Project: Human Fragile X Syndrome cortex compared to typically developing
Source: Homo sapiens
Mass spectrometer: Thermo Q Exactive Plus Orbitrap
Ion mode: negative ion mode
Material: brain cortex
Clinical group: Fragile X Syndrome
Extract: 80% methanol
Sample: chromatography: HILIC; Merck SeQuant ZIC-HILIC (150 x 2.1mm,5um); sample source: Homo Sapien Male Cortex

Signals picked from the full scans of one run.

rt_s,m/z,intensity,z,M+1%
452,413.072,2.3e5,-,-
452,189.002,1.8e5,-,-
452,247.047,9.5e4,-,-
452,357.032,8.1e4,1,11
452,124.014,5.0e4,-,-
452,137.986,2.9e4,-,-
454,71.012,1.8e5,-,-
454,149.044,1.6e5,-,-
454,85.028,1.4e5,-,-
454,124.987,1.2e5,-,-
454,90.970,9.4e4,-,-
454,211.001,8.8e4,-,-
454,191.055,8.5e4,-,-
454,361.059,6.0e4,1,18
454,206.030,4.5e4,-,-
454,103.002,3.3e4,-,-
454,420.083,3.2e4,-,-
454,359.157,3.1e4,-,-
454,148.990,2.9e4,-,-
454,214.071,2.9e4,-,-
454,353.090,2.2e5,-,-
454,333.069,7.1e4,1,11
455,166.012,7.6e4,-,-
455,307.067,5.7e4,1,13
457,121.028,3.0e5,-,-
457,368.125,2.1e5,-,-
457,397.116,1.5e5,1,18
457,202.083,1.5e5,-,-
457,320.092,1.2e5,1,17
457,74.992,8.9e4,-,-
457,120.011,7.0e4,-,-
457,352.093,6.6e4,-,-
457,143.034,6.3e4,-,-
457,163.024,6.1e4,-,-
457,121.050,5.1e4,-,-
457,103.058,3.9e4,-,-
457,133.013,3.2e4,-,-
457,187.061,3.2e4,-,-
457,268.105,6.0e4,1,22
457,345.104,4.6e4,-,-
457,396.120,4.2e4,-,-
458,252.055,2.0e5,1,8
458,324.098,1.5e5,-,-
458,110.975,7.1e4,-,-
458,84.044,5.4e4,-,-
458,177.040,4.5e4,-,-
458,354.093,4.0e4,-,-
458,180.059,3.7e4,-,-
458,195.050,3.0e4,-,-
460,99.007,1.9e5,-,-
460,243.046,8.4e4,-,-
460,223.028,3.9e4,-,-
460,272.063,3.1e4,-,-
461,203.053,2.8e5,1,12
461,363.023,1.8e5,-,-
461,239.115,1.1e5,1,8
461,273.121,9.4e4,1,10
461,231.070,5.6e4,-,-
461,117.055,4.2e4,-,-
461,441.000,4.0e4,1,16
461,219.027,3.8e4,-,-
461,243.034,3.6e4,-,-
461,168.049,3.1e4,-,-
461,282.995,3.0e4,-,-
462,221.051,5.5e4,-,-
462,362.027,5.3e4,-,-
462,124.039,3.1e4,-,-
464,255.822,1.8e5,-,-
464,163.060,1.5e5,-,-
464,170.832,8.8e4,-,-
464,259.816,5.8e4,-,-
464,219.845,5.2e4,-,-
464,212.056,5.2e4,-,-
464,168.835,5.0e4,-,-
464,82.040,4.1e4,-,-
464,213.143,3.0e4,-,-
465,99.007,2.7e5,-,-
465,107.035,2.1e5,-,-
465,257.819,1.6e5,-,-
465,132.056,1.5e5,-,-
465,245.125,7.0e4,-,-
465,121.051,5.0e4,-,-
465,188.067,4.7e4,-,-
465,219.051,4.2e4,-,-
465,186.077,4.2e4,-,-
465,438.175,4.2e4,1,15
465,286.912,3.4e4,-,-
465,344.110,3.2e4,-,-
465,135.944,2.9e4,-,-
466,239.030,6.2e4,-,-
467,189.087,2.5e5,1,11
467,208.934,2.3e5,-,-
467,78.958,2.2e5,-,-
467,210.931,8.4e4,-,-
467,171.077,4.3e4,-,-
467,93.016,3.7e4,-,-
467,142.050,3.2e4,-,-
467,241.027,3.1e4,-,-
467,173.117,3.1e4,-,-
468,354.109,2.3e5,-,-
468,326.065,1.6e5,1,13
468,284.049,1.2e5,-,-
468,207.068,7.7e4,-,-
468,213.088,5.5e4,-,-
468,136.891,4.4e4,-,-
468,286.049,4.2e4,1,32
468,181.063,3.7e4,-,-
468,113.060,3.5e4,-,-
468,279.089,3.4e4,-,-
468,360.087,9.1e4,-,-
468,264.055,5.0e4,-,-
468,497.168,3.1e4,-,-
470,486.221,1.3e5,-,-
470,136.862,8.5e4,-,-
470,401.136,6.1e4,-,-
470,270.110,3.7e4,-,-
470,293.082,3.4e4,-,-
470,310.103,1.2e5,-,-
470,259.094,3.6e4,-,-
471,92.927,1.3e5,-,-
471,220.048,1.3e5,-,-
471,498.164,1.2e5,1,18
471,185.012,8.8e4,-,-
471,267.035,4.4e4,-,-
471,217.037,3.7e4,-,-
471,172.829,3.7e4,-,-
471,103.998,3.4e4,-,-
471,177.844,3.2e4,-,-
471,228.965,2.9e4,-,-
471,260.998,7.8e4,-,-
471,335.065,6.2e4,-,-
473,288.993,1.2e5,-,-
473,290.991,1.0e5,-,-
473,381.085,7.2e4,1,12
473,366.057,6.9e4,-,-
473,246.117,5.1e4,-,-
473,120.056,4.1e4,-,-
473,228.999,3.8e4,-,-
473,487.224,3.4e4,-,-
473,161.008,3.0e4,-,-
473,300.130,4.5e4,-,-
474,262.996,7.4e4,-,-
474,363.074,7.0e4,1,12
474,229.997,6.7e4,-,-
474,245.078,6.6e4,-,-
474,270.946,5.7e4,-,-
474,766.109,3.5e4,-,-
474,350.031,3.3e4,-,-
474,565.202,9.4e4,1,26
474,312.044,3.4e4,-,-
474,412.073,3.1e4,-,-
475,261.055,2.9e5,1,11
475,80.915,2.5e5,-,-
475,78.918,2.1e5,-,-
475,161.056,1.9e5,-,-
475,134.894,1.3e5,-,-
475,428.146,1.2e5,-,-
475,426.130,1.1e5,-,-
475,170.045,9.0e4,-,-
475,94.924,8.7e4,-,-
475,210.069,7.4e4,-,-
475,253.131,7.4e4,-,-
476,313.041,1.1e5,-,-
476,308.116,8.2e4,-,-
477,74.023,2.3e5,-,-
477,111.008,2.3e5,-,-
477,146.045,1.9e5,-,-
477,96.968,1.8e5,-,-
477,164.835,1.4e5,-,-
477,391.018,8.6e4,1,15
477,456.141,6.7e4,-,-
477,272.944,5.1e4,-,-
477,328.125,4.3e4,-,-
477,364.136,4.2e4,-,-
477,321.001,4.0e4,-,-
477,258.062,3.4e4,-,-
477,391.069,3.1e4,-,-
477,390.022,2.9e4,-,-
477,103.058,2.9e4,-,-
477,375.154,4.6e4,-,-
477,607.134,4.1e4,-,-
477,319.003,3.6e4,-,-
478,457.137,2.7e5,1,18
478,211.083,2.6e5,-,-
478,226.012,2.5e5,-,-
478,239.077,2.3e5,1,12
478,201.801,1.3e5,-,-
478,259.105,1.1e5,-,-
478,174.040,7.1e4,-,-
478,217.119,5.4e4,-,-
478,246.056,5.2e4,-,-
478,332.147,5.1e4,-,-
478,336.111,4.7e4,-,-
478,311.038,4.3e4,-,-
478,806.279,4.0e4,-,-
478,158.846,3.9e4,-,-
478,244.084,3.7e4,-,-
478,289.116,3.3e4,-,-
478,245.958,3.1e4,-,-
478,196.064,3.0e4,-,-
